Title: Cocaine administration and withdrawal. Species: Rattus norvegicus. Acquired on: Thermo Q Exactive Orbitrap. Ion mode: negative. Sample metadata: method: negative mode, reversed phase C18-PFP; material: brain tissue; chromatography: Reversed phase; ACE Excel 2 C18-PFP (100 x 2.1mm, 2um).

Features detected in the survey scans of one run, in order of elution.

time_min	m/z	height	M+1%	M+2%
5.78	692.8	1.5e4	-	-
5.78	171.1	1.3e4	-	-
5.78	860.4	1.3e4	-	-
5.78	633.3	9.4e3	-	-
5.78	449.5	8.7e3	-	-
5.78	942.8	8.3e3	-	-
5.78	954.3	8.1e3	-	-
5.78	680.7	7.7e3	-	-
5.78	741.7	6.1e3	-	-
5.79	857.7	1.9e4	-	-
5.79	918.8	1.7e4	-	-
5.79	475.4	1.5e4	42	-
5.79	637.9	1.0e4	-	-
5.79	889.0	9.9e3	-	-
5.79	580.6	9.4e3	-	-
5.79	652.6	8.3e3	57	-
5.79	357.9	7.9e3	-	-
5.79	735.1	7.7e3	-	-
5.79	361.3	5.9e3	-	-
5.80	395.3	1.8e4	-	-
5.80	816.7	1.6e4	-	-
5.80	618.8	1.6e4	-	-
5.80	677.6	1.5e4	58	-
5.80	840.6	1.3e4	-	-
5.80	931.5	1.1e4	-	-
5.80	706.5	6.9e3	-	-
5.80	491.4	6.5e3	-	-
5.80	577.0	6.2e3	-	-
5.80	565.7	1.2e4	-	-
5.80	845.4	8.7e3	-	-
5.80	861.9	8.1e3	-	-
5.80	892.7	7.6e3	-	-
5.80	984.3	7.1e3	-	-
5.81	659.2	3.1e4	-	-
5.81	394.0	2.5e4	-	-
5.81	273.3	2.0e4	-	-
5.81	519.5	1.6e4	-	-
5.81	712.5	1.6e4	-	-
5.81	384.9	1.5e4	39	-
5.81	633.8	1.1e4	-	-
5.81	607.7	9.4e3	-	-
5.81	537.5	9.0e3	-	-
5.81	704.7	8.9e3	-	-
5.81	368.7	8.7e3	-	-
5.81	826.1	5.8e3	-	-
5.82	291.3	2.8e4	-	-
5.82	550.5	2.7e4	-	-
5.82	227.2	2.1e4	-	-
5.82	382.8	1.8e4	-	-
5.82	688.9	1.4e4	-	-
5.82	803.3	1.3e4	-	-
5.82	292.3	1.1e4	-	-
5.82	939.1	1.0e4	-	-
5.82	699.7	1.0e4	-	-
5.82	938.1	8.5e3	-	-
5.82	555.8	8.1e3	-	-
5.82	641.0	7.6e3	-	-
5.82	425.4	7.5e3	-	-
5.82	925.9	3.3e4	-	-
5.82	857.4	2.0e4	-	-
5.82	878.9	1.4e4	85	-
5.82	441.4	1.2e4	-	-
5.82	608.2	1.1e4	-	-
5.82	370.3	1.1e4	-	-
5.82	775.6	1.0e4	-	-
5.82	429.6	9.2e3	-	-
5.82	958.4	8.4e3	-	-
5.82	578.6	8.0e3	-	-
5.82	734.6	7.8e3	-	-
5.82	505.5	7.7e3	-	-
5.82	985.9	7.1e3	-	-
5.82	504.6	5.8e3	-	-
5.82	591.6	5.7e3	-	-
5.83	905.7	3.7e4	-	-
5.83	902.1	1.9e4	-	-
5.83	326.5	1.9e4	-	-
5.83	398.5	1.2e4	-	-
5.83	940.2	1.1e4	-	-
5.83	443.4	1.1e4	-	-
5.83	592.6	1.0e4	-	-
5.83	694.3	9.2e3	-	-
5.83	679.6	8.4e3	-	-
5.83	602.6	8.3e3	-	-
5.83	941.8	8.1e3	-	-
5.83	515.5	6.9e3	-	-
5.83	596.5	6.5e3	-	-
5.83	763.5	6.3e3	-	-
5.83	439.4	6.1e3	-	-
5.83	932.9	5.9e3	-	-
5.83	728.5	5.8e3	-	-
5.83	684.1	5.7e3	-	-
5.84	507.5	3.6e4	46	29
5.84	631.8	2.9e4	-	-
5.84	350.5	1.7e4	-	-
5.84	686.8	1.5e4	66	-
5.84	341.3	1.4e4	-	-
5.84	916.2	1.4e4	-	-
5.84	787.6	8.6e3	-	-
5.84	711.1	8.2e3	-	-
5.84	603.9	7.9e3	-	-
5.84	678.8	7.8e3	-	-
5.84	549.4	6.3e3	-	-
5.84	665.1	6.1e3	-	-
5.85	400.3	3.7e4	-	-
5.85	599.6	2.5e4	61	-
5.85	635.8	2.5e4	-	-
5.85	918.3	2.2e4	-	-
5.85	881.6	1.6e4	-	-
5.85	928.0	1.3e4	-	-
5.85	610.4	1.2e4	-	-
5.85	397.3	1.1e4	-	-
5.85	693.1	9.4e3	-	-
5.85	975.6	9.2e3	-	-
5.85	604.5	8.4e3	-	-
5.85	685.3	7.1e3	-	-
5.85	729.6	6.7e3	-	-
5.85	451.7	6.6e3	-	-
5.85	468.4	6.3e3	-	-
5.85	778.8	1.7e4	-	-
5.85	629.5	1.5e4	-	-
5.85	771.1	1.5e4	76	-
5.85	705.5	1.4e4	-	-
5.85	327.5	1.3e4	-	-
5.85	704.3	9.2e3	-	-
5.85	617.8	8.5e3	-	-
5.85	707.2	8.0e3	-	-
5.85	682.5	7.5e3	-	-
5.85	545.5	6.4e3	-	-
5.85	521.5	6.3e3	-	-
5.85	839.1	6.1e3	-	-
5.86	924.3	2.6e4	-	-
5.86	475.4	1.6e4	-	-
5.86	663.5	1.3e4	-	-
5.86	957.8	1.2e4	-	-
5.86	651.6	1.0e4	-	-
5.86	939.8	1.0e4	-	-
5.86	913.1	9.5e3	-	-
5.86	558.6	9.4e3	-	-
5.86	342.5	7.1e3	-	-
5.86	899.8	7.0e3	-	-
5.86	992.6	6.7e3	-	-
5.86	335.4	6.5e3	-	-
5.86	711.7	6.2e3	-	-
5.86	944.0	1.8e4	30	-
5.86	620.4	1.1e4	-	-
5.86	803.8	1.0e4	-	-
5.86	649.6	9.8e3	-	-
5.86	506.7	8.2e3	-	-
5.86	416.4	7.5e3	-	-
5.86	782.4	6.7e3	-	-
5.86	970.3	6.7e3	-	-
5.86	946.0	6.6e3	-	-
5.86	587.5	6.2e3	-	-
5.87	853.6	2.1e4	-	-
5.87	863.8	2.1e4	-	-
5.87	906.5	1.6e4	-	-
5.87	636.9	1.5e4	-	-
5.87	788.5	1.2e4	-	-
5.87	606.3	1.1e4	-	-
5.87	896.3	1.0e4	-	-
5.87	667.2	8.2e3	-	-
5.87	786.4	7.3e3	-	-
5.87	701.3	6.8e3	-	-
5.88	890.3	2.2e4	-	-
5.88	658.1	1.7e4	-	-
5.88	628.4	1.5e4	-	-
5.88	724.4	1.2e4	-	-
5.88	720.7	1.0e4	-	-
5.88	930.2	1.0e4	-	-
5.88	523.5	9.6e3	-	-
5.88	605.7	9.5e3	-	-
5.88	860.4	8.1e3	-	-
5.88	847.4	6.7e3	-	-
5.88	669.6	6.4e3	-	-
5.88	463.4	6.4e3	-	-
5.88	577.5	6.2e3	-	-
5.89	954.1	1.6e4	67	-
5.89	596.8	1.4e4	-	-
5.89	825.7	1.4e4	-	-
5.89	655.6	1.2e4	-	-
5.89	650.8	1.2e4	-	-
5.89	979.7	9.9e3	-	-
5.89	688.0	9.5e3	-	-
5.89	928.9	7.9e3	-	-
5.89	466.6	7.0e3	-	-
5.89	741.8	7.0e3	-	-
5.89	457.2	6.9e3	-	-
5.89	914.8	6.5e3	-	-
5.89	690.8	6.4e3	-	-
5.89	370.8	3.0e4	39	24
5.89	939.0	1.3e4	-	-
5.89	596.1	1.2e4	-	-
5.89	601.1	1.1e4	-	-
5.89	95.0	1.1e4	-	-
5.89	730.0	8.8e3	-	-
5.89	680.3	8.8e3	-	-
5.89	265.3	7.4e3	-	-
5.90	877.9	2.3e4	-	-
5.90	927.0	2.1e4	-	-
5.90	637.1	1.6e4	-	-
5.90	846.3	1.5e4	-	-
5.90	917.0	1.4e4	-	-
5.90	699.1	1.4e4	-	-
5.90	85.0	1.1e4	-	-
5.90	652.2	9.1e3	-	-
5.90	727.4	6.2e3	-	-
5.91	892.2	2.2e4	-	-
5.91	657.6	2.1e4	-	-
5.91	817.4	2.1e4	-	-
5.91	805.8	1.9e4	-	-
5.91	907.5	1.6e4	-	-
5.91	857.7	9.0e3	-	-
5.91	897.3	8.8e3	-	-
5.91	383.3	8.2e3	-	-
5.91	941.8	7.5e3	-	-
5.91	988.2	7.1e3	-	-
5.91	434.4	6.8e3	-	-
5.91	337.4	3.2e4	-	-
5.91	557.5	2.5e4	-	-
5.91	731.6	1.9e4	-	-
5.91	382.4	1.8e4	-	-
5.91	864.7	1.4e4	69	-
5.91	619.2	1.3e4	-	-
5.91	357.3	1.2e4	-	-
5.91	684.9	8.2e3	-	-
5.91	669.1	7.8e3	-	-
5.91	603.5	7.0e3	-	-
5.91	725.1	7.0e3	-	-
5.91	967.6	6.7e3	-	-
5.92	743.6	3.1e4	-	-
5.92	862.9	2.3e4	-	-
5.92	883.0	2.1e4	-	-
5.92	398.1	1.7e4	-	-
5.92	648.7	1.3e4	-	-
5.92	859.8	1.3e4	-	-
5.92	431.3	9.1e3	-	-
5.92	422.6	8.3e3	-	-
5.92	940.7	6.5e3	-	-
5.92	667.4	6.0e3	-	-
5.93	891.3	3.4e4	-	-
5.93	352.7	2.8e4	-	-
5.93	954.3	1.7e4	-	-
5.93	336.5	1.7e4	-	-
5.93	541.5	1.3e4	-	-
5.93	663.5	1.1e4	-	-
5.93	932.4	9.7e3	-	-
5.93	341.3	9.4e3	-	-
5.93	880.2	8.3e3	-	-
5.93	985.5	7.1e3	-	-
5.93	980.7	6.2e3	-	-
5.94	892.8	1.3e4	-	-
5.94	852.8	1.2e4	-	-
5.94	724.0	1.0e4	-	-
5.94	901.2	9.7e3	-	-
5.94	430.4	9.5e3	-	-
5.94	159.0	8.1e3	-	-
5.94	487.6	6.5e3	-	-
5.94	983.4	6.3e3	-	-
5.94	732.6	1.2e4	-	-
5.94	987.8	1.1e4	-	-
5.94	826.4	1.0e4	-	-
5.94	839.8	9.9e3	-	-
5.94	529.7	9.3e3	-	-
5.94	685.4	9.2e3	-	-
5.94	912.4	9.0e3	-	-
5.94	885.8	8.2e3	-	-
5.95	841.8	3.7e4	-	-
5.95	872.2	1.4e4	-	-
5.95	405.4	1.1e4	-	-
5.95	644.5	9.2e3	-	-
5.95	914.9	7.3e3	-	-
5.96	763.5	1.0e4	-	-
5.96	920.0	8.6e3	-	-
5.96	669.4	8.2e3	-	-
5.96	684.5	6.8e3	-	-
5.96	848.7	5.9e3	-	-
5.96	376.4	2.1e4	-	-
5.96	862.2	1.9e4	-	-
5.96	838.1	1.5e4	-	-
5.96	373.3	9.7e3	-	-
5.96	694.6	6.8e3	-	-
5.96	618.2	6.8e3	-	-
5.96	407.3	6.7e3	-	-
5.96	520.5	5.9e3	-	-
5.97	876.7	3.0e4	72	-
5.97	299.3	2.8e4	30	-
5.97	774.6	2.1e4	-	-
5.97	364.6	1.7e4	-	-
5.97	731.4	1.7e4	-	-
5.97	881.8	1.3e4	-	-
5.97	629.6	1.2e4	-	-
5.97	689.7	8.4e3	-	-
5.97	923.8	8.3e3	-	-
5.97	382.4	8.1e3	-	-
5.97	478.5	7.4e3	-	-
5.97	780.5	7.1e3	-	-
5.97	755.6	7.1e3	-	-
5.97	465.5	7.1e3	-	-
5.97	620.1	6.9e3	-	-
5.97	929.6	6.7e3	-	-
5.97	488.5	5.9e3	-	-
5.98	309.3	3.9e4	-	-
5.98	420.0	3.6e4	-	-
5.98	429.7	2.4e4	43	-
5.98	762.6	2.4e4	-	-
5.98	682.5	1.5e4	-	-
5.98	427.1	1.5e4	-	-
5.98	535.6	1.4e4	-	-
5.98	987.2	1.4e4	-	-
5.98	730.8	1.0e4	-	-
5.98	620.4	9.6e3	-	-
5.98	476.5	8.6e3	-	-
5.98	825.2	7.1e3	-	-
5.98	183.1	6.0e3	-	-
5.98	355.5	3.4e4	-	-
5.98	976.6	3.2e4	-	-
5.98	681.5	1.9e4	-	-
5.98	382.9	1.5e4	-	-
5.98	938.4	1.4e4	-	-
5.98	935.6	1.2e4	-	-
5.98	955.0	1.1e4	-	-
5.98	847.2	1.1e4	-	-
5.98	563.8	1.1e4	-	-
5.98	944.7	9.7e3	-	-
5.98	768.7	6.9e3	-	-
5.98	251.2	6.6e3	-	-
5.98	897.0	6.5e3	-	-
5.98	591.6	6.4e3	-	-
5.98	197.1	6.2e3	-	-
5.98	735.3	6.2e3	-	-
5.98	580.6	6.2e3	-	-
5.99	907.6	3.8e4	-	-
5.99	829.4	3.2e4	-	-
5.99	756.9	2.6e4	56	-
5.99	645.1	2.3e4	-	-
5.99	452.5	2.0e4	27	-
5.99	763.9	1.7e4	-	-
5.99	916.4	1.6e4	-	-
5.99	928.2	1.5e4	-	-
5.99	724.8	1.4e4	57	-
5.99	675.6	1.2e4	-	-
5.99	365.5	1.2e4	-	-
5.99	941.1	1.1e4	-	-
5.99	811.3	9.7e3	-	-
5.99	638.1	8.9e3	-	-
5.99	772.3	8.8e3	-	-
5.99	753.4	8.4e3	-	-
5.99	436.3	6.8e3	-	-
5.99	937.6	6.6e3	-	-
5.99	600.8	6.1e3	-	-
5.99	706.5	5.7e3	-	-
6.00	789.6	2.7e4	-	-
6.00	364.4	1.3e4	-	-
6.00	384.1	1.3e4	-	-
6.00	435.4	1.2e4	-	-
6.00	899.6	1.1e4	-	-
6.00	603.8	9.7e3	-	-
6.00	293.3	8.1e3	-	-
6.00	765.5	7.8e3	-	-
6.00	593.7	7.8e3	-	-
6.00	461.4	5.9e3	-	-
6.00	493.6	5.8e3	-	-
6.01	742.0	2.0e4	-	-
6.01	779.4	1.4e4	-	-
6.01	581.5	1.1e4	-	-
6.01	860.5	1.0e4	-	-
6.01	430.3	1.0e4	-	-
6.01	770.6	1.0e4	-	-
6.01	428.0	9.5e3	-	-
6.01	608.3	8.9e3	-	-
6.01	986.9	8.8e3	-	-
6.01	585.3	7.9e3	-	-
6.01	957.4	7.5e3	-	-
6.01	127.0	7.3e3	-	-
6.01	709.9	7.1e3	-	-
6.01	705.4	6.9e3	-	-
6.01	974.0	6.7e3	-	-
6.01	994.9	6.4e3	-	-
6.01	506.7	5.9e3	-	-
6.01	914.3	5.7e3	-	-
6.01	789.5	1.6e4	-	-
6.01	663.8	1.6e4	47	-
6.01	887.8	1.5e4	-	-
6.01	838.3	1.3e4	-	-
6.01	595.4	1.3e4	-	-
6.01	637.6	1.1e4	-	-
6.01	684.9	9.6e3	-	-
6.01	840.3	9.1e3	-	-
6.01	900.2	8.8e3	-	-
6.01	668.6	7.6e3	-	-
6.01	653.5	7.1e3	-	-
6.01	929.2	6.9e3	-	-
6.01	651.5	6.8e3	-	-
6.02	868.1	3.7e4	49	-
6.02	828.2	2.5e4	-	-
6.02	878.5	2.2e4	-	-
6.02	657.6	2.0e4	-	-
6.02	713.6	1.9e4	-	-
6.02	953.9	1.7e4	-	-
6.02	764.6	1.4e4	-	-
